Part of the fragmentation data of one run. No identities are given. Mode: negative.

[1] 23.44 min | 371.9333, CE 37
126.9051  100

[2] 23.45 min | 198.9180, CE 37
78.9591  100
198.9179  4
72.3610  4
123.2200  2

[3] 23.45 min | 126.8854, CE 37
126.9051  100
127.0514  1

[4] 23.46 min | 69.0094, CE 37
69.0094  100
54.4726  4
57.6233  4

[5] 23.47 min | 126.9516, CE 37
126.9050  100
127.0484  1

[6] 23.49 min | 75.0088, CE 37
75.0088  100
72.9931  7

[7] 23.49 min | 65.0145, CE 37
65.0146  100
64.0067  7

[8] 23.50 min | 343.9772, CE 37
98.9491  100
71.3981  17
126.9053  6
138.6382  3
209.9667  3
75.4469  3

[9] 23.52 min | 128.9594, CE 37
71.6008  100
71.5972  68
121.1073  47
75.2073  38

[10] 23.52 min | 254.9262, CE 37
126.9052  100
186.9395  43
78.9592  23

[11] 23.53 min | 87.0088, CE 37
66.6662  100

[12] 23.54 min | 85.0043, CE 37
85.0043  100
57.9932  7

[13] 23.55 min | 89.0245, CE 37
89.0245  100
72.3523  8
58.0605  7
70.4319  6

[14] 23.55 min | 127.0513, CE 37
126.9050  100
127.0515  1

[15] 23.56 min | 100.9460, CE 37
100.9461  100
84.9512  4

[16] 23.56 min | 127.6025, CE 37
83.3187  100
53.9610  88
69.7167  86

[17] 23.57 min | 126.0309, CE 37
126.0317  100
72.3590  68
51.6302  32
113.3330  30
74.9569  29

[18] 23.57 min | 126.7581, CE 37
126.9052  100
127.0492  1

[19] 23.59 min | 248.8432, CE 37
98.9491  100
126.9052  15
248.8443  11
112.9857  6
125.1166  3
243.0007  3
153.9422  2

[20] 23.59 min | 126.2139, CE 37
126.2100  100
83.0506  65
101.2713  63
88.6578  56
55.6244  51
50.2640  49

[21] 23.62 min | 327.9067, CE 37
126.9051  100

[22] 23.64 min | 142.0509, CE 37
93.2442  100
64.8943  98
66.3831  89
83.3318  86
70.1749  86
118.7958  84
68.2446  84

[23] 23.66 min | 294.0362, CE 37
96.9698  100
78.9592  49
222.0166  32
102.0561  20
174.0777  19
221.0353  9
126.9049  9
83.8770  8

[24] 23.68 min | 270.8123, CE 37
126.9052  100

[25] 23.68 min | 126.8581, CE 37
126.9052  100
127.0515  1

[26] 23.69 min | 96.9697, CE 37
78.9590  100
96.9696  12

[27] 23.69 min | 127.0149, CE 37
126.9050  100
127.0495  1

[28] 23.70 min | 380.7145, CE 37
126.9051  100
380.7146  12

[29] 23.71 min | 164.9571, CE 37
96.9697  100
78.9592  44
121.0295  4

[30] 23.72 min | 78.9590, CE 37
78.9591  100
71.2251  1

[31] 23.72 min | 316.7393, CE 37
316.7398  100
126.9051  24
72.0938  4
112.9862  3
254.1317  2
302.2104  2
63.9313  2

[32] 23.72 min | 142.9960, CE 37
75.0088  100
116.0257  24
136.1287  16

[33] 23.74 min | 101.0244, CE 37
84.9513  100

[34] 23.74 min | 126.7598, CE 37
126.9051  100
127.0515  1

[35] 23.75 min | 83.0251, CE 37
83.0253  100
72.2322  4
52.7461  2

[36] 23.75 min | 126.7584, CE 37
126.9051  100
127.0478  1

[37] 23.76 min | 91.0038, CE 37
71.9316  100
61.5749  23
67.6152  23
73.6566  21
79.7874  20
87.1733  20

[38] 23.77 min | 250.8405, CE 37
100.9462  100
126.9053  14
250.8417  12
74.9143  2

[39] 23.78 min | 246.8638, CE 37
126.9051  100
246.8641  5

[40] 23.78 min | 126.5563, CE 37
126.9051  100
127.0492  1
126.7558  1

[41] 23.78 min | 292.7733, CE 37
126.9052  100
292.7738  27
232.4127  3
140.0715  3
80.1825  3
54.2775  3
50.2691  3
127.5799  3

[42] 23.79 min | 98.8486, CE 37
82.9541  100

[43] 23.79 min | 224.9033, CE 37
126.9051  100
99.2740  2

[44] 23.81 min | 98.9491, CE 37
98.9491  100
82.9542  4

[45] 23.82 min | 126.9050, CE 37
126.9050  100

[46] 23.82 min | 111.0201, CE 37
71.3151  100
111.0203  53
97.3829  40
51.0853  35
50.6553  34

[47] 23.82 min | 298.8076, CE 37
126.9058  100
222.8692  29
154.1485  29
290.9953  27
119.0579  25

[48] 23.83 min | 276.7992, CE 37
126.9052  100
276.7996  68

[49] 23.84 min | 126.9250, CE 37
126.9051  100
127.0490  1

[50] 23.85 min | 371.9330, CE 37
126.9051  100

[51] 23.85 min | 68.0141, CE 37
68.0141  100
50.0033  80

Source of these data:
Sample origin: Mus musculus
Mass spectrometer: Thermo Q Exactive Plus Orbitrap
Preparation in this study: Hepatocytes extracted on dry ice with 80:20 methanol:water, dried, reconstituted in acetonitrile:methanol:water; mixed mode HILICpak VT50 2D column, Q Exactive Plus, negative ESI, full MS 65-975 m/z.
Run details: time: 60 min after glutamine; genotype: GLS2 knockout; treatment: 5 mM glutamine resupply after glutamine-free medium; material: primary hepatocytes; chromatography: Other; HILICpak VT50 2D column (150 mm x 2.0 mm, 5 µm particle size, Shodex, Japan)
Title: GLS2KO vs WT mouse hepatocytes
